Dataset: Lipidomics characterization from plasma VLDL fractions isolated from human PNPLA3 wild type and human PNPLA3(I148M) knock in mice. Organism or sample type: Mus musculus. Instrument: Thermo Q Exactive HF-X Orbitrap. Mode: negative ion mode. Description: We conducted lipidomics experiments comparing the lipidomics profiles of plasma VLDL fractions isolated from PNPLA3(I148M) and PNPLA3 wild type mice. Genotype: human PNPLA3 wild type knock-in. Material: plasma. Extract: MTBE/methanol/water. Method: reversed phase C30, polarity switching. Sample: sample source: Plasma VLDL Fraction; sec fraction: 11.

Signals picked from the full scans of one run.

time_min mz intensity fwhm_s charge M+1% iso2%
18.16 840.946 9.9e4 23 - - -
18.16 358.086 8.7e4 10 - - -
18.16 208.049 8.5e4 18 - - -
18.16 241.095 8.0e4 22 - - -
18.16 315.082 7.8e4 8 - - -
18.16 584.534 7.6e4 9 - - -
18.16 610.843 6.0e4 9 - - -
18.17 624.860 6.9e4 4 - - -
18.17 314.109 6.0e4 8 - - -
18.19 249.118 1.1e5 73 - - -
18.19 565.557 6.4e4 22 - - -
18.20 568.893 8.1e4 62 - - -
18.20 385.939 7.1e4 12 - - -
18.20 386.130 7.0e4 26 - - -
18.21 259.936 8.5e4 4 - - -
18.21 427.972 8.3e4 16 - - -
18.21 525.471 6.1e4 16 - - -
18.23 540.508 5.3e4 6 - - -
18.24 443.151 1.1e5 78 - - -
18.24 762.603 8.8e4 22 - - -
18.24 656.886 7.8e4 5 - - -
18.26 484.955 8.2e4 20 - - -
18.26 262.124 7.6e4 4 - - -
18.26 535.935 5.0e4 9 - - -
18.27 313.047 9.9e4 20 - - -
18.27 709.648 9.5e4 15 - - -
18.27 457.167 7.4e4 4 - - -
18.29 396.892 8.5e4 13 - - -
18.30 346.997 7.1e4 9 - - -
18.32 249.009 1.4e5 21 - - -
18.32 203.021 1.1e5 47 - - -
18.32 238.932 7.8e4 9 - - -
18.36 208.049 6.7e4 19 - - -
18.38 356.901 2.0e5 16 - - -
18.38 560.876 1.6e5 5 - - -
18.38 250.981 1.3e5 94 - - -
18.38 357.116 1.0e5 13 - - -
18.38 235.919 8.0e4 31 - - -
18.39 224.995 1.6e5 17 - - -
18.39 258.916 1.2e5 6 - - -
18.39 624.859 9.5e4 8 - - -
18.41 372.114 1.8e5 28 - - -
18.41 224.999 1.5e5 12 - - -
18.41 266.910 9.9e4 50 - - -
18.41 245.989 8.1e4 24 - - -
18.41 428.102 7.6e4 19 - - -
18.41 467.948 7.3e4 20 - - -
18.42 458.895 8.3e4 10 - - -
18.42 540.509 7.8e4 9 - - -
18.42 399.960 7.3e4 5 - - -
18.44 991.902 1.2e5 5 1 59 -
18.44 350.868 1.0e5 5 - - -
18.45 1079.859 1.6e5 6 1 87 -
18.45 276.104 7.1e4 9 - - -
18.47 1029.868 9.6e4 6 - - -
18.47 384.084 8.3e4 8 - - -
18.48 652.828 8.3e4 6 - - -
18.49 482.466 1.2e5 7 - - -
18.49 500.439 1.0e5 32 - - -
18.49 238.008 9.8e4 15 - - -
18.49 396.892 9.2e4 22 - - -
18.49 793.630 8.6e4 13 - - -
18.49 543.027 6.5e4 12 - - -
18.51 496.483 9.4e4 62 - - -
18.51 345.983 7.1e4 17 - - -
18.51 257.125 7.1e4 16 - - -
18.51 317.965 6.8e4 5 - - -
18.51 369.067 5.0e4 8 - - -
18.52 498.785 2.0e5 3 - - -
18.52 560.877 1.2e5 5 - - -
18.52 557.834 9.5e4 5 - - -
18.52 315.082 8.6e4 30 - - -
18.52 524.514 7.0e4 13 - - -
18.52 582.882 6.1e4 7 - - -
18.52 656.886 6.1e4 7 - - -
18.52 411.385 5.7e4 5 - - -
18.54 425.401 8.7e4 47 - - -
18.54 344.091 8.5e4 6 - - -
18.56 719.588 9.8e4 18 - - -
18.56 413.091 9.8e4 36 - - -
18.56 247.794 8.3e4 7 - - -
18.56 246.978 6.5e4 10 - - -
18.56 350.868 6.0e4 4 - - -
18.57 756.946 1.2e5 29 - - -
18.57 536.929 1.0e5 52 - - -
18.57 510.497 8.7e4 6 - - -
18.57 552.942 8.1e4 16 - - -
18.57 367.907 8.0e4 7 - - -
18.57 294.180 6.2e4 9 - - -
18.57 371.169 5.2e4 7 - - -
18.58 484.955 8.1e4 7 - - -
18.58 225.897 7.0e4 20 - - -
18.60 264.934 9.3e4 23 - - -
18.61 538.529 6.5e4 10 - - -
18.61 612.564 6.4e4 12 - - -
18.63 273.121 8.8e4 18 - - -
18.63 553.522 7.3e4 12 - - -
18.64 762.603 9.0e4 14 - - -
18.66 245.989 7.7e4 17 - - -
18.66 427.156 7.3e4 12 - - -
18.66 582.909 6.4e4 11 - - -
18.67 260.916 6.9e4 16 - - -
18.67 209.927 6.8e4 15 - - -
18.67 1013.880 5.2e4 4 - - -
18.69 357.116 1.1e5 5 - - -
18.69 639.593 9.1e4 16 - - -
18.69 262.124 7.7e4 12 - - -
18.69 457.167 7.0e4 7 - - -
18.70 485.421 9.6e4 11 - - -
18.72 317.966 1.0e5 23 - - -
18.72 554.874 8.4e4 55 - - -
18.72 250.160 7.8e4 22 - - -
18.72 540.509 7.5e4 9 - - -
18.72 208.073 6.3e4 9 - - -
18.72 374.907 5.2e4 5 - - -
18.73 285.909 9.7e4 10 - - -
18.73 709.648 9.2e4 39 - - -
18.73 793.628 6.0e4 4 - - -
18.75 612.564 8.0e4 6 - - -
18.75 667.624 6.8e4 4 - - -
18.75 304.915 5.4e4 9 - - -
18.76 399.960 8.6e4 55 - - -
18.76 238.008 6.2e4 18 - - -
18.78 539.505 1.9e5 85 - - -
18.78 798.607 1.1e5 154 - - -
18.78 482.958 8.5e4 42 - - -
18.78 840.945 8.3e4 11 - - -
18.78 525.491 7.6e4 10 - - -
18.78 385.939 7.5e4 9 - - -
18.79 248.949 1.8e5 17 - - -
18.79 229.108 7.3e4 23 - - -
18.79 300.976 5.6e4 6 - - -
18.82 200.919 1.3e5 169 - - -
18.82 762.603 1.2e5 19 - - -
18.82 510.498 8.9e4 23 - - -
18.82 553.522 8.4e4 5 - - -
18.82 579.573 7.2e4 11 - - -
18.85 273.121 9.2e4 10 - - -
18.86 218.078 1.1e5 75 - - -
18.86 304.127 7.9e4 8 - - -
18.86 292.091 7.4e4 25 - - -
18.88 386.130 8.4e4 10 - - -
18.89 411.385 7.6e4 12 - - -
18.89 455.411 6.8e4 27 - - -
18.89 427.157 6.7e4 6 - - -
18.89 467.948 6.5e4 10 - - -
18.92 731.623 1.1e5 18 - - -
18.92 719.587 1.0e5 15 - - -
18.92 535.936 8.0e4 10 - - -
18.92 736.586 7.2e4 26 - - -
18.92 624.860 7.0e4 14 - - -
18.92 400.108 6.0e4 9 - - -
18.94 262.124 8.0e4 6 - - -
18.94 367.907 7.6e4 11 - - -
18.94 293.103 6.5e4 9 - - -
18.95 224.997 1.5e5 19 - - -
18.95 652.829 9.3e4 22 - - -
18.97 743.596 7.9e4 19 - - -
18.97 428.102 6.9e4 33 - - -
18.98 356.901 7.9e4 7 - - -
18.99 247.983 1.1e5 7 - - -
19.01 248.949 1.9e5 7 - - -
19.01 485.420 7.2e4 21 - - -
19.02 582.882 9.5e4 18 - - -
19.02 301.525 7.6e4 25 - - -
19.02 235.919 6.8e4 8 - - -
19.04 249.214 1.1e5 35 - - -
19.04 414.125 8.9e4 21 - - -
19.04 208.073 7.7e4 25 - - -
19.05 224.998 1.3e5 10 - - -
19.05 793.631 9.2e4 18 - - -
19.05 656.887 7.5e4 11 - - -
19.05 640.810 7.0e4 10 - - -
19.07 550.880 8.6e4 58 - - -
19.07 568.893 7.6e4 14 - - -
19.08 374.907 8.7e4 13 - - -
19.08 467.948 8.1e4 7 - - -
19.08 552.545 6.6e4 10 - - -
19.08 457.167 6.3e4 8 - - -
19.08 239.903 6.1e4 4 - - -
19.08 525.470 6.0e4 8 - - -
19.10 355.087 1.2e5 12 - - -
19.10 552.943 8.6e4 6 - - -
19.10 208.049 6.7e4 20 - - -
19.10 313.047 5.6e4 11 - - -
19.11 385.939 7.5e4 14 - - -
19.11 568.540 6.9e4 13 - - -
19.11 238.008 6.3e4 10 - - -
19.11 325.034 5.6e4 8 - - -
19.13 278.111 9.9e4 28 - - -
19.13 553.522 9.2e4 18 - - -
19.13 920.952 8.7e4 11 - - -
19.13 238.932 8.6e4 20 - - -
19.13 362.942 8.2e4 66 - - -
19.13 496.482 6.1e4 6 - - -
19.14 315.082 8.4e4 46 - - -
19.14 203.021 8.3e4 41 - - -
19.14 500.907 8.0e4 18 - - -
19.16 455.412 9.5e4 25 - - -
19.17 243.060 9.9e4 92 - - -
19.17 241.095 8.5e4 72 - - -
19.18 536.864 1.0e5 28 - - -
19.18 264.934 7.8e4 14 - - -
19.18 259.936 7.2e4 14 - - -
19.18 276.104 6.6e4 7 - - -
19.18 482.957 6.6e4 14 - - -
19.18 466.945 5.4e4 10 - - -
19.20 524.513 8.5e4 33 - - -
19.20 538.530 6.7e4 5 - - -
19.21 510.498 8.8e4 15 - - -
19.21 262.989 8.5e4 11 - - -
19.21 231.049 8.0e4 24 - - -
19.21 248.831 7.4e4 15 - - -
19.21 244.107 7.2e4 11 - - -
19.23 622.862 1.3e5 97 - - -
19.23 367.907 7.9e4 14 - - -
19.23 301.077 5.3e4 8 - - -
19.24 654.826 1.0e5 47 - - -
19.24 253.089 8.5e4 11 - - -
19.24 286.116 6.9e4 5 - - -
19.26 567.537 1.9e5 33 - - -
19.26 224.998 1.4e5 4 - - -
19.26 701.585 1.1e5 73 - - -
19.26 236.106 7.5e4 8 - - -
19.26 427.157 6.4e4 15 - - -
19.27 623.599 8.3e4 23 - - -
19.27 260.916 8.2e4 35 - - -
19.27 579.573 7.7e4 19 - - -
19.27 568.893 7.5e4 8 - - -
19.27 468.451 5.3e4 6 - - -
19.29 396.892 9.6e4 22 - - -
19.29 331.113 5.7e4 7 - - -
19.32 709.647 8.0e4 9 - - -
19.33 838.949 1.3e5 107 - - -
19.35 248.730 1.4e5 73 - - -
19.35 425.401 1.0e5 34 - - -
19.35 553.522 9.0e4 11 - - -
19.35 582.909 7.6e4 11 - - -
19.35 390.871 7.0e4 6 - - -
19.35 315.103 6.0e4 4 - - -
19.35 400.109 5.8e4 8 - - -
19.36 356.901 1.5e5 4 - - -
19.36 498.785 1.3e5 4 - - -
19.36 352.854 1.1e5 4 - - -
19.36 278.111 9.4e4 26 - - -
19.36 840.946 9.1e4 33 - - -
19.36 719.588 8.7e4 9 - - -
19.36 428.964 8.6e4 16 - - -
19.36 536.864 8.5e4 25 - - -
19.36 428.102 7.0e4 5 - - -
19.36 239.903 6.1e4 6 - - -
19.38 250.964 9.8e4 6 - - -
19.38 245.989 8.2e4 6 - - -
19.38 736.587 7.9e4 7 - - -
19.39 467.948 6.7e4 23 - - -
19.40 385.939 8.7e4 12 - - -
19.42 313.047 1.0e5 37 - - -
19.42 552.943 8.9e4 9 - - -
19.42 525.471 8.4e4 8 - - -
19.43 249.118 9.0e4 69 - - -
19.45 249.214 9.9e4 23 - - -
19.45 212.911 8.2e4 10 - - -
19.45 285.909 7.5e4 19 - - -
19.45 219.098 7.5e4 11 - - -
19.46 245.989 1.1e5 5 - - -
19.46 484.955 7.2e4 11 - - -
19.48 439.889 8.5e4 31 - - -
19.51 538.530 1.0e5 13 - - -
19.51 427.157 6.9e4 33 - - -
19.52 356.901 1.6e5 4 - - -
19.52 236.106 8.8e4 12 - - -
19.52 367.907 8.7e4 8 - - -
19.52 229.937 5.9e4 11 - - -
19.54 793.629 8.2e4 8 - - -
19.54 514.921 7.2e4 5 - - -
19.55 500.907 7.4e4 8 - - -
19.55 286.116 7.3e4 5 - - -
19.57 510.497 9.3e4 12 - - -
19.57 337.906 7.7e4 8 - - -
19.57 350.868 7.1e4 8 - - -
19.58 208.073 8.0e4 18 - - -
19.58 239.903 5.9e4 9 - - -
19.58 213.099 5.7e4 8 - - -
19.60 250.160 8.5e4 47 - - -
19.60 264.934 7.9e4 12 - - -
19.60 640.595 7.2e4 6 - - -
19.60 238.008 6.4e4 11 - - -
19.61 224.999 1.5e5 8 - - -
19.61 840.946 1.2e5 41 - - -
19.61 553.522 1.1e5 24 - - -
19.61 554.874 1.1e5 40 - - -
19.61 514.894 9.5e4 4 - - -
19.61 276.104 8.0e4 6 - - -
19.61 301.526 6.9e4 10 - - -
19.61 323.036 6.8e4 7 - - -
19.62 568.540 9.9e4 52 - - -
19.62 455.412 7.9e4 17 - - -
19.62 250.964 6.7e4 6 - - -
19.64 457.167 6.7e4 15 - - -
19.64 442.895 6.0e4 7 - - -
19.65 543.027 1.0e5 18 - - -
19.65 317.966 9.6e4 59 - - -
19.65 399.960 8.0e4 7 - - -
19.65 525.471 6.7e4 8 - - -
19.65 702.588 5.9e4 10 - - -
19.65 472.936 5.4e4 6 - - -
19.67 227.028 1.2e5 6 - - -
19.67 652.829 6.9e4 20 - - -
19.68 248.730 1.3e5 34 - - -
19.68 248.828 9.4e4 91 - - -
19.68 568.892 7.5e4 18 - - -
19.70 248.949 2.1e5 8 - - -
19.70 719.587 8.8e4 11 - - -
19.70 852.965 6.2e4 7 - - -
19.70 229.109 5.9e4 10 - - -
19.71 246.978 8.5e4 6 - - -
19.73 695.657 8.5e4 9 - - -
19.73 367.907 8.5e4 10 - - -
19.74 731.622 1.1e5 32 - - -
19.74 524.513 1.0e5 64 - - -
19.74 500.906 8.9e4 14 - - -
19.74 743.596 8.0e4 12 - - -
19.74 372.127 7.3e4 17 - - -
19.74 235.919 6.6e4 13 - - -
19.76 550.944 6.0e4 6 - - -
19.77 314.109 1.0e5 8 - - -
19.77 262.990 7.9e4 9 - - -
19.77 246.121 6.0e4 11 - - -
19.79 552.943 9.7e4 15 - - -
19.79 656.886 8.3e4 8 - - -
19.79 213.099 5.9e4 5 - - -
19.80 482.958 1.1e5 37 - - -
19.80 212.911 7.5e4 20 - - -
19.80 1011.872 6.9e4 9 - - -
19.81 386.130 1.0e5 9 - - -
19.81 266.910 8.4e4 22 - - -
19.81 315.082 7.5e4 10 - - -
19.83 249.214 1.0e5 13 - - -
19.83 239.903 5.0e4 11 - - -
19.84 457.389 7.2e4 21 - - -
19.84 343.174 6.9e4 13 - - -
19.86 521.915 5.6e4 8 - - -
19.87 301.524 7.0e4 6 - - -
19.87 346.997 6.4e4 13 - - -
19.89 248.950 1.8e5 4 - - -
19.89 224.998 1.5e5 9 - - -
19.90 293.103 7.6e4 11 - - -
19.90 737.582 7.0e4 14 - - -
19.90 299.148 6.9e4 8 - - -
19.92 656.823 9.7e4 73 - - -
19.92 257.126 7.8e4 11 - - -
19.92 260.916 6.8e4 9 - - -
19.92 341.158 5.4e4 5 - - -
19.93 793.630 9.1e4 20 - - -
19.93 250.964 8.9e4 17 - - -
19.93 304.127 8.4e4 10 - - -
19.93 203.021 7.4e4 20 - - -
19.95 536.864 1.0e5 19 - - -
19.96 249.010 1.6e5 10 - - -
19.96 253.089 8.9e4 14 - - -
19.96 331.113 7.6e4 6 - - -
19.96 457.167 7.6e4 11 - - -
19.96 247.794 7.4e4 4 - - -
19.96 365.135 7.1e4 6 - - -
19.98 651.630 1.3e5 5 - - -
19.98 756.946 9.8e4 35 - - -
19.98 225.897 8.7e4 18 - - -
19.98 250.161 8.3e4 6 - - -
19.98 344.091 7.4e4 21 - - -
19.98 610.843 7.4e4 7 - - -
19.98 341.108 6.5e4 11 - - -
19.99 224.995 1.5e5 60 - - -
19.99 719.587 8.7e4 25 - - -
19.99 428.964 8.4e4 10 - - -
19.99 208.073 7.5e4 23 - - -
19.99 440.420 6.6e4 7 - - -
19.99 325.035 6.1e4 10 - - -
20.00 273.120 9.4e4 7 - - -
20.00 425.400 8.6e4 20 - - -
20.02 455.411 1.0e5 14 - - -
20.02 553.503 7.5e4 4 - - -
20.02 346.997 7.1e4 4 - - -
20.02 323.036 6.0e4 13 - - -
20.02 510.498 5.9e4 5 - - -
20.02 713.621 5.8e4 6 - - -
20.03 248.945 2.1e5 10 - - -
20.03 551.542 2.1e5 92 - - -
20.03 248.829 1.0e5 59 - - -
20.03 371.169 7.8e4 10 - - -
20.03 276.104 7.1e4 4 - - -
20.05 301.525 7.0e4 7 - - -
20.06 208.049 7.3e4 10 - - -
20.08 581.554 9.4e4 31 - - -
20.08 656.824 7.8e4 11 - - -
20.08 439.889 7.6e4 21 - - -
20.08 244.107 7.2e4 18 - - -
20.08 654.826 6.5e4 11 - - -
20.11 212.911 1.0e5 5 - - -
20.11 920.953 8.5e4 7 - - -
20.11 570.517 7.1e4 19 - - -
